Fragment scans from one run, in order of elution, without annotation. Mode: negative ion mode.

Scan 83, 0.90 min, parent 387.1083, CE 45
| m/z | rel. int. |
|---|---|
| 69.081 | 54 |
| 114.053 | 58 |
| 116.073 | 999 |
| 157.011 | 105 |

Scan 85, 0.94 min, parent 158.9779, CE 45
| m/z | rel. int. |
|---|---|
| 50.914 | 423 |
| 52.986 | 941 |
| 57.026 | 577 |
| 57.063 | 365 |
| 57.989 | 384 |
| 59.038 | 864 |
| 66.063 | 365 |
| 69.019 | 365 |
| 69.982 | 500 |
| 74.031 | 596 |
| 74.064 | 343 |
| 75.081 | 402 |
| 76.087 | 572 |
| 87.923 | 461 |
| 90.931 | 557 |
| 94.104 | 384 |
| 94.970 | 434 |
| 96.887 | 615 |
| 98.059 | 999 |
| 100.009 | 480 |
| 101.851 | 403 |
| 101.969 | 423 |
| 102.975 | 327 |
| 107.867 | 403 |
| 109.092 | 307 |
| 110.902 | 384 |
| 116.025 | 327 |
| 122.049 | 730 |
| 126.827 | 379 |
| 130.955 | 327 |
| 137.930 | 596 |
| 140.028 | 379 |
| 140.867 | 519 |
| 148.062 | 692 |
| 150.084 | 307 |
| 152.120 | 577 |

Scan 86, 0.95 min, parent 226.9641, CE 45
| m/z | rel. int. |
|---|---|
| 79.567 | 899 |
| 138.040 | 999 |

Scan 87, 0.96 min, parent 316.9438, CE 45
| m/z | rel. int. |
|---|---|
| 78.035 | 425 |
| 110.009 | 699 |
| 125.012 | 404 |
| 134.161 | 489 |
| 136.037 | 786 |
| 150.970 | 361 |
| 154.177 | 446 |
| 158.009 | 999 |
| 158.897 | 425 |
| 159.017 | 489 |
| 181.910 | 723 |
| 206.989 | 404 |

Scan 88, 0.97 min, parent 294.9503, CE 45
| m/z | rel. int. |
|---|---|
| 82.997 | 534 |
| 86.023 | 278 |
| 100.952 | 244 |
| 100.957 | 760 |
| 116.947 | 278 |
| 118.946 | 407 |
| 119.947 | 555 |
| 134.025 | 533 |
| 134.050 | 314 |
| 140.056 | 426 |
| 141.935 | 500 |
| 142.946 | 353 |
| 142.951 | 545 |
| 146.971 | 278 |
| 151.028 | 999 |
| 164.986 | 370 |
| 178.021 | 943 |
| 184.940 | 526 |
| 184.947 | 253 |
| 198.907 | 407 |
| 207.854 | 333 |
| 227.889 | 259 |
| 257.862 | 278 |

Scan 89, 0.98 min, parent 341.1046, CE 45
| m/z | rel. int. |
|---|---|
| 53.926 | 356 |
| 59.015 | 856 |
| 68.981 | 523 |
| 76.970 | 547 |
| 95.952 | 465 |
| 116.951 | 738 |
| 122.027 | 999 |
| 134.022 | 547 |
| 141.920 | 714 |
| 144.942 | 500 |
| 144.951 | 761 |
| 146.033 | 500 |
| 151.043 | 523 |
| 160.165 | 476 |
| 174.026 | 761 |
| 179.924 | 357 |
| 182.867 | 404 |
| 183.038 | 380 |
| 201.053 | 666 |
| 210.866 | 357 |
| 248.963 | 380 |
| 270.837 | 714 |

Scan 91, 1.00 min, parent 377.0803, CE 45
| m/z | rel. int. |
|---|---|
| 53.956 | 345 |
| 80.879 | 472 |
| 89.120 | 363 |
| 93.046 | 381 |
| 102.905 | 374 |
| 109.028 | 381 |
| 118.954 | 345 |
| 120.081 | 363 |
| 133.898 | 418 |
| 134.909 | 418 |
| 138.060 | 381 |
| 148.898 | 738 |
| 148.903 | 375 |
| 159.008 | 345 |
| 166.866 | 599 |
| 172.010 | 490 |
| 178.934 | 999 |
| 191.150 | 781 |
| 191.969 | 345 |
| 192.067 | 381 |
| 196.001 | 400 |
| 196.914 | 345 |
| 199.168 | 381 |
| 201.894 | 345 |
| 209.187 | 400 |
| 210.871 | 345 |
| 215.821 | 400 |
| 231.006 | 400 |
| 256.861 | 400 |
| 257.184 | 381 |
| 271.063 | 345 |
| 283.723 | 436 |
| 291.098 | 345 |
| 314.378 | 672 |
| 339.099 | 345 |
| 350.143 | 690 |

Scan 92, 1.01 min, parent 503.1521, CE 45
| m/z | rel. int. |
|---|---|
| 85.029 | 559 |
| 101.026 | 525 |
| 113.025 | 999 |
| 116.964 | 322 |
| 120.938 | 643 |
| 125.024 | 677 |
| 132.903 | 322 |
| 133.989 | 948 |
| 135.047 | 389 |
| 143.940 | 593 |
| 147.034 | 356 |
| 149.046 | 440 |
| 151.027 | 796 |
| 157.026 | 390 |
| 163.957 | 339 |
| 164.028 | 525 |
| 164.954 | 338 |
| 166.067 | 525 |
| 180.946 | 440 |
| 185.044 | 372 |
| 189.009 | 339 |
| 190.003 | 356 |
| 214.911 | 660 |
| 221.070 | 677 |
| 226.036 | 440 |
| 232.030 | 525 |
| 233.992 | 390 |
| 242.057 | 406 |
| 256.770 | 372 |
| 258.881 | 406 |
| 261.846 | 474 |
| 264.019 | 356 |
| 266.808 | 423 |
| 335.195 | 372 |
| 342.942 | 390 |
| 422.842 | 339 |

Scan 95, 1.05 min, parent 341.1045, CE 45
| m/z | rel. int. |
|---|---|
| 65.066 | 541 |
| 71.013 | 354 |
| 71.056 | 500 |
| 85.042 | 312 |
| 86.025 | 812 |
| 92.026 | 812 |
| 94.029 | 708 |
| 96.084 | 395 |
| 101.044 | 458 |
| 101.862 | 395 |
| 114.875 | 458 |
| 117.899 | 500 |
| 121.945 | 375 |
| 129.900 | 645 |
| 154.948 | 395 |
| 157.900 | 666 |
| 159.207 | 354 |
| 162.894 | 395 |
| 165.134 | 370 |
| 173.028 | 333 |
| 174.995 | 437 |
| 186.150 | 375 |
| 192.972 | 479 |
| 196.108 | 333 |
| 197.998 | 458 |
| 206.033 | 375 |
| 209.259 | 624 |
| 226.266 | 437 |
| 246.838 | 333 |
| 259.760 | 437 |
| 272.831 | 375 |
| 282.996 | 458 |
| 295.066 | 375 |
| 297.134 | 999 |
| 312.348 | 437 |
| 316.675 | 500 |

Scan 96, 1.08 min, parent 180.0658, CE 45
| m/z | rel. int. |
|---|---|
| 81.893 | 599 |
| 142.733 | 559 |
| 164.471 | 999 |

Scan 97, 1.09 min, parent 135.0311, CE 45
| m/z | rel. int. |
|---|---|
| 107.038 | 999 |

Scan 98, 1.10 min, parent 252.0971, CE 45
| m/z | rel. int. |
|---|---|
| 111.011 | 999 |
| 119.043 | 483 |
| 135.043 | 516 |
| 165.803 | 709 |

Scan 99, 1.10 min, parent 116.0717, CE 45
| m/z | rel. int. |
|---|---|
| 116.071 | 999 |

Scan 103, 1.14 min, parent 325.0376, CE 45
| m/z | rel. int. |
|---|---|
| 79.958 | 514 |
| 106.042 | 999 |
| 108.021 | 577 |
| 114.934 | 558 |
| 117.917 | 441 |
| 118.941 | 470 |
| 125.024 | 911 |
| 148.903 | 470 |
| 149.002 | 646 |
| 150.914 | 529 |
| 152.016 | 705 |
| 188.071 | 470 |
| 220.934 | 793 |
| 220.979 | 558 |
| 259.883 | 735 |

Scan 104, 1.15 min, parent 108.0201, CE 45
| m/z | rel. int. |
|---|---|
| 51.565 | 999 |
| 69.496 | 999 |

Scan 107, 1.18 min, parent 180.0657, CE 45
| m/z | rel. int. |
|---|---|
| 58.907 | 999 |
| 84.044 | 852 |
| 108.887 | 852 |
| 109.882 | 881 |
| 117.965 | 852 |
| 122.993 | 529 |
| 155.111 | 735 |
| 157.163 | 617 |

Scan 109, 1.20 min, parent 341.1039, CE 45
| m/z | rel. int. |
|---|---|
| 78.961 | 454 |
| 95.048 | 739 |
| 106.943 | 486 |
| 108.043 | 648 |
| 110.038 | 486 |
| 119.052 | 576 |
| 121.054 | 648 |
| 130.087 | 551 |
| 138.928 | 999 |
| 147.067 | 486 |
| 156.896 | 648 |
| 159.075 | 875 |
| 161.895 | 648 |
| 163.058 | 486 |
| 167.050 | 875 |
| 223.014 | 454 |
| 269.823 | 907 |

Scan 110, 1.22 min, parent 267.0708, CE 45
| m/z | rel. int. |
|---|---|
| 92.027 | 190 |
| 107.035 | 310 |
| 107.046 | 230 |
| 108.017 | 194 |
| 108.020 | 353 |
| 116.910 | 360 |
| 119.048 | 150 |
| 120.046 | 230 |
| 135.029 | 999 |
| 136.033 | 190 |
| 136.040 | 160 |
| 147.891 | 220 |
| 154.940 | 270 |
| 158.037 | 200 |
| 207.854 | 200 |

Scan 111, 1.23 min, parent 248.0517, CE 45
| m/z | rel. int. |
|---|---|
| 54.072 | 999 |
| 107.038 | 562 |

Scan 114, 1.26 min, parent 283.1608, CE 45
| m/z | rel. int. |
|---|---|
| 106.089 | 257 |
| 124.147 | 168 |
| 130.087 | 999 |
| 131.898 | 198 |
| 132.045 | 237 |
| 132.906 | 208 |
| 133.012 | 148 |
| 173.986 | 237 |

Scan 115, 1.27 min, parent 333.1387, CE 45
| m/z | rel. int. |
|---|---|
| 91.017 | 204 |
| 99.860 | 153 |
| 106.026 | 153 |
| 108.896 | 184 |
| 112.041 | 194 |
| 118.043 | 316 |
| 118.904 | 194 |
| 119.048 | 153 |
| 130.091 | 306 |
| 135.031 | 999 |
| 135.036 | 161 |
| 135.929 | 160 |
| 136.032 | 153 |
| 138.056 | 191 |
| 147.890 | 153 |
| 148.040 | 194 |
| 156.996 | 194 |
| 162.059 | 163 |
| 172.858 | 153 |
| 173.893 | 153 |
| 201.996 | 194 |
| 208.852 | 163 |
| 208.867 | 184 |

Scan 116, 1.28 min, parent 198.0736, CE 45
| m/z | rel. int. |
|---|---|
| 119.051 | 999 |

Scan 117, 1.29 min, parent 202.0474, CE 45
| m/z | rel. int. |
|---|---|
| 58.616 | 999 |

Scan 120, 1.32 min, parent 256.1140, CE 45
| m/z | rel. int. |
|---|---|
| 56.435 | 754 |
| 60.209 | 999 |
| 128.254 | 539 |
| 145.029 | 898 |
| 163.029 | 826 |
| 192.870 | 682 |
| 220.437 | 575 |

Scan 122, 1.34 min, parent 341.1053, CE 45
| m/z | rel. int. |
|---|---|
| 77.007 | 452 |
| 80.965 | 717 |
| 84.939 | 304 |
| 100.954 | 518 |
| 116.051 | 369 |
| 119.023 | 717 |
| 125.043 | 586 |
| 130.089 | 999 |
| 131.896 | 326 |
| 135.044 | 410 |
| 136.041 | 413 |
| 138.057 | 803 |
| 139.008 | 521 |
| 144.094 | 304 |
| 159.892 | 456 |
| 186.022 | 391 |
| 188.056 | 369 |
| 190.999 | 434 |
| 191.884 | 500 |
| 206.850 | 456 |
| 209.870 | 348 |
| 220.866 | 542 |
| 304.943 | 478 |

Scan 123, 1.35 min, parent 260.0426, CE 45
| m/z | rel. int. |
|---|---|
| 120.503 | 459 |
| 124.414 | 448 |
| 156.560 | 486 |
| 207.860 | 999 |

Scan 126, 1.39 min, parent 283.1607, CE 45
| m/z | rel. int. |
|---|---|
| 120.047 | 643 |
| 122.036 | 999 |
| 132.926 | 536 |
| 135.067 | 608 |
| 140.943 | 858 |

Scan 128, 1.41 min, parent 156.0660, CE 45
| m/z | rel. int. |
|---|---|
| 75.331 | 999 |

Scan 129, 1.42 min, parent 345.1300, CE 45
| m/z | rel. int. |
|---|---|
| 124.048 | 717 |
| 130.086 | 930 |
| 130.090 | 282 |
| 136.937 | 461 |
| 147.891 | 563 |
| 164.002 | 410 |
| 176.918 | 538 |
| 196.901 | 692 |
| 200.052 | 563 |
| 202.044 | 461 |
| 225.867 | 999 |
| 227.912 | 359 |

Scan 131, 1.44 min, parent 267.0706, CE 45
| m/z | rel. int. |
|---|---|
| 61.951 | 215 |
| 66.929 | 129 |
| 77.038 | 121 |
| 85.931 | 491 |
| 92.026 | 999 |
| 93.028 | 155 |
| 95.913 | 310 |
| 106.098 | 146 |
| 108.020 | 698 |
| 113.859 | 121 |
| 115.006 | 135 |
| 118.939 | 155 |
| 128.907 | 233 |
| 135.026 | 175 |
| 135.030 | 876 |
| 136.841 | 153 |
| 144.026 | 121 |
| 147.891 | 146 |
| 162.975 | 172 |
| 164.034 | 181 |
| 178.107 | 138 |
| 221.842 | 155 |
| 226.200 | 233 |
| 232.167 | 155 |
| 238.733 | 155 |
| 240.761 | 121 |

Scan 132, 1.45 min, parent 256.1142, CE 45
| m/z | rel. int. |
|---|---|
| 52.381 | 602 |
| 97.947 | 441 |
| 116.400 | 627 |
| 156.032 | 999 |
| 165.629 | 627 |

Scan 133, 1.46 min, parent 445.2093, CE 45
| m/z | rel. int. |
|---|---|
| 91.028 | 93 |
| 102.934 | 101 |
| 117.142 | 124 |
| 129.073 | 124 |
| 130.086 | 999 |
| 130.090 | 757 |
| 130.966 | 97 |
| 131.089 | 74 |
| 132.092 | 70 |
| 132.923 | 58 |
| 134.034 | 74 |
| 139.941 | 66 |
| 140.983 | 74 |
| 144.944 | 58 |
| 146.959 | 105 |
| 150.060 | 120 |
| 156.065 | 186 |
| 160.928 | 70 |
| 169.053 | 74 |
| 170.129 | 66 |
| 175.134 | 58 |
| 184.010 | 89 |
| 187.917 | 58 |
| 194.961 | 105 |
| 197.074 | 85 |
| 198.058 | 120 |
| 202.048 | 77 |
| 203.013 | 85 |
| 206.042 | 112 |
| 212.851 | 124 |
| 214.874 | 62 |
| 248.858 | 58 |
| 250.797 | 77 |
| 299.011 | 66 |
| 399.811 | 66 |

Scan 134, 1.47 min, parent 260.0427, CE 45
| m/z | rel. int. |
|---|---|
| 99.966 | 807 |
| 108.021 | 649 |
| 121.031 | 999 |
| 130.088 | 922 |
| 136.934 | 577 |
| 142.892 | 615 |

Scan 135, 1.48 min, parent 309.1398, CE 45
| m/z | rel. int. |
|---|---|
| 76.970 | 609 |
| 96.961 | 945 |
| 134.071 | 810 |
| 135.030 | 837 |
| 137.854 | 405 |
| 196.038 | 999 |
| 197.899 | 783 |
| 208.927 | 405 |

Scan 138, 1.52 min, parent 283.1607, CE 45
| m/z | rel. int. |
|---|---|
| 108.042 | 556 |
| 130.083 | 266 |
| 130.088 | 999 |
| 133.015 | 459 |
| 133.145 | 604 |
| 148.050 | 556 |
| 150.054 | 338 |
| 153.062 | 846 |

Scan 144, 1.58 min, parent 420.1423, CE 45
| m/z | rel. int. |
|---|---|
| 83.049 | 31 |
| 92.026 | 83 |
| 108.019 | 212 |
| 116.927 | 38 |
| 124.006 | 34 |
| 128.978 | 44 |
| 130.086 | 167 |
| 132.906 | 38 |
| 135.032 | 999 |
| 136.034 | 56 |
| 137.033 | 57 |
| 141.933 | 35 |
| 151.024 | 32 |
| 162.892 | 35 |
| 165.066 | 38 |
| 184.061 | 32 |
| 204.863 | 39 |
| 210.854 | 32 |
| 215.035 | 47 |
| 220.863 | 44 |
| 253.098 | 69 |
| 353.136 | 31 |

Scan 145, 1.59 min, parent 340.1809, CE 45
| m/z | rel. int. |
|---|---|
| 76.970 | 409 |
| 87.055 | 431 |
| 88.934 | 885 |
| 105.038 | 726 |
| 109.029 | 363 |
| 126.095 | 636 |
| 134.962 | 954 |
| 152.041 | 386 |
| 161.023 | 409 |
| 161.054 | 999 |
| 173.006 | 454 |
| 175.050 | 210 |
| 175.054 | 729 |
| 207.862 | 613 |
| 208.865 | 908 |
| 209.852 | 318 |
| 209.868 | 318 |
| 216.994 | 931 |
| 221.237 | 726 |
| 236.889 | 500 |
| 256.874 | 409 |
| 268.826 | 386 |

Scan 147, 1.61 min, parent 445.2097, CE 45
| m/z | rel. int. |
|---|---|
| 84.960 | 238 |
| 112.955 | 340 |
| 116.049 | 350 |
| 119.052 | 193 |
| 130.087 | 999 |
| 132.906 | 295 |
| 132.929 | 363 |
| 133.034 | 272 |
| 135.029 | 571 |
| 138.092 | 204 |
| 145.031 | 454 |
| 150.916 | 568 |
| 151.916 | 216 |
| 152.912 | 511 |
| 154.909 | 216 |
| 155.009 | 190 |
| 155.980 | 295 |
| 158.907 | 250 |
| 160.080 | 272 |
| 162.018 | 363 |
| 162.058 | 295 |
| 176.931 | 556 |
| 177.068 | 318 |
| 179.927 | 182 |
| 181.134 | 193 |
| 184.000 | 193 |
| 190.052 | 431 |
| 192.958 | 261 |
| 210.861 | 216 |
| 221.863 | 216 |
| 223.153 | 238 |
| 225.878 | 261 |
| 226.876 | 590 |
| 247.007 | 193 |
| 248.860 | 227 |
| 285.817 | 238 |

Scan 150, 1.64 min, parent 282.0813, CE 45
| m/z | rel. int. |
|---|---|
| 78.011 | 749 |
| 80.025 | 593 |
| 118.028 | 468 |
| 123.044 | 749 |
| 124.024 | 999 |
| 133.014 | 656 |

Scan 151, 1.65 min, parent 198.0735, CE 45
| m/z | rel. int. |
|---|---|
| 96.693 | 999 |
| 126.181 | 823 |

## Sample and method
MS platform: Waters SYNAPT G2-S
